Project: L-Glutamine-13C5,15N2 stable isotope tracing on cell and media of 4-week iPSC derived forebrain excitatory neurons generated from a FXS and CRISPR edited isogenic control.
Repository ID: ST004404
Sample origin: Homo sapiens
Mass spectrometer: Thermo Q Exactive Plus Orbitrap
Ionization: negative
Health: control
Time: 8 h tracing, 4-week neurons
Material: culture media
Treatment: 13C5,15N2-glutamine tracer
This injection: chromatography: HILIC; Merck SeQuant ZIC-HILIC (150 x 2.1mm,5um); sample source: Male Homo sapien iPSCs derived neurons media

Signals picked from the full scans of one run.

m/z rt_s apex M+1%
239.069 949 1.5e5 -
268.096 949 1.5e5 -
285.111 949 1.4e5 -
192.088 949 1.4e5 -
273.111 949 1.4e5 -
242.068 949 1.4e5 -
238.085 949 1.4e5 -
170.056 949 1.4e5 -
195.052 949 1.3e5 -
121.059 949 1.3e5 -
181.051 949 1.3e5 -
248.079 949 1.3e5 -
123.066 949 1.3e5 -
228.052 949 1.3e5 -
282.111 949 1.3e5 -
257.080 949 1.3e5 -
234.063 949 1.2e5 -
251.105 949 1.2e5 -
269.080 949 1.2e5 -
245.079 949 1.2e5 -
256.095 949 1.2e5 -
264.101 949 1.2e5 -
236.079 949 1.2e5 -
283.095 949 1.2e5 -
256.084 949 1.2e5 -
233.104 949 1.1e5 -
227.094 949 1.1e5 -
252.100 949 1.1e5 -
280.096 949 1.1e5 -
238.073 949 1.0e5 -
308.127 949 1.0e5 -
281.116 949 1.0e5 -
299.126 949 1.0e5 -
262.095 949 1.0e5 -
85.039 949 1.0e5 -
147.019 949 1.0e5 -
254.105 949 1.0e5 -
270.100 949 9.6e4 -
223.083 949 9.4e4 -
88.003 949 9.4e4 -
297.111 949 9.4e4 -
247.084 949 9.4e4 -
260.079 949 9.2e4 -
324.122 949 9.2e4 -
240.100 949 9.1e4 -
224.058 949 8.9e4 -
226.110 949 8.8e4 -
284.127 949 8.6e4 -
224.068 949 8.5e4 -
226.084 949 8.5e4 -
278.116 949 8.4e4 -
265.085 949 8.2e4 -
239.105 949 1.7e5 -
198.078 950 6.9e5 -
201.078 950 6.4e5 -
190.073 950 5.8e5 -
210.078 950 4.1e5 -
160.062 950 3.9e5 -
161.082 950 3.6e5 -
151.062 950 3.5e5 -
203.093 950 3.4e5 -
200.094 950 3.4e5 -
196.062 950 3.2e5 -
213.089 950 2.9e5 -
162.078 950 2.7e5 -
213.078 950 2.5e5 -
155.035 950 2.5e5 -
146.046 950 2.4e5 -
218.104 950 1.9e5 -
129.045 950 8.6e4 -
215.009 953 8.8e4 -
191.057 955 6.0e5 -
158.046 955 6.0e5 -
174.078 955 3.4e5 -
185.046 955 3.1e5 -
212.094 955 2.8e5 -
117.045 955 2.2e5 -
132.039 955 2.0e5 -
180.957 955 1.9e5 -
242.105 955 1.9e5 -
259.095 955 1.8e5 -
148.062 955 1.8e5 -
215.057 955 1.7e5 -
92.013 955 1.5e5 -
215.068 955 1.4e5 -
108.032 955 1.4e5 -
188.082 955 1.2e5 -
235.084 955 1.2e5 -
260.116 955 1.0e5 -
270.111 955 9.6e4 -
222.078 955 9.3e4 -
117.020 956 5.4e5 -
121.003 956 1.5e5 -
145.040 956 1.3e5 -
122.043 956 1.0e5 -
134.054 956 8.9e4 -
76.987 957 5.0e5 -
76.003 957 3.7e5 -
73.016 957 2.0e5 -
102.018 957 1.3e5 -
152.082 957 1.1e5 -
99.007 957 1.1e5 -
99.055 957 1.0e5 -
298.106 957 8.8e4 -
117.020 960 3.1e5 -
213.186 962 1.3e5 -
212.075 962 1.1e5 -
304.901 962 8.5e4 -
286.923 963 8.9e4 -
133.013 965 8.3e4 -
246.930 968 1.2e5 -
118.008 969 8.6e4 -
224.916 971 1.5e5 -
185.118 971 1.3e5 -
244.906 971 1.2e5 -
131.070 971 8.3e4 -
195.905 973 3.6e5 -
114.933 975 1.5e5 -
192.911 975 1.3e5 -
350.871 975 8.4e4 -
272.884 976 2.1e5 -
196.903 976 9.1e4 -
175.025 981 9.5e4 -
160.070 981 9.2e4 -
149.082 981 8.8e4 -
123.019 982 5.8e5 -
117.020 982 4.8e5 -
109.003 982 1.8e5 -
135.038 982 1.4e5 -
217.084 982 1.3e5 -
145.040 982 1.2e5 -
108.032 982 1.2e5 -
176.065 982 1.2e5 -
141.020 982 1.1e5 -
215.068 982 1.1e5 -
112.003 982 1.0e5 -
106.036 982 1.0e5 -
123.066 982 1.0e5 -
120.971 982 8.6e4 -
198.042 982 8.4e4 -
186.041 986 2.0e5 -
222.078 988 1.5e5 -
262.095 988 1.3e5 -
234.063 988 9.3e4 -
245.104 988 9.3e4 -
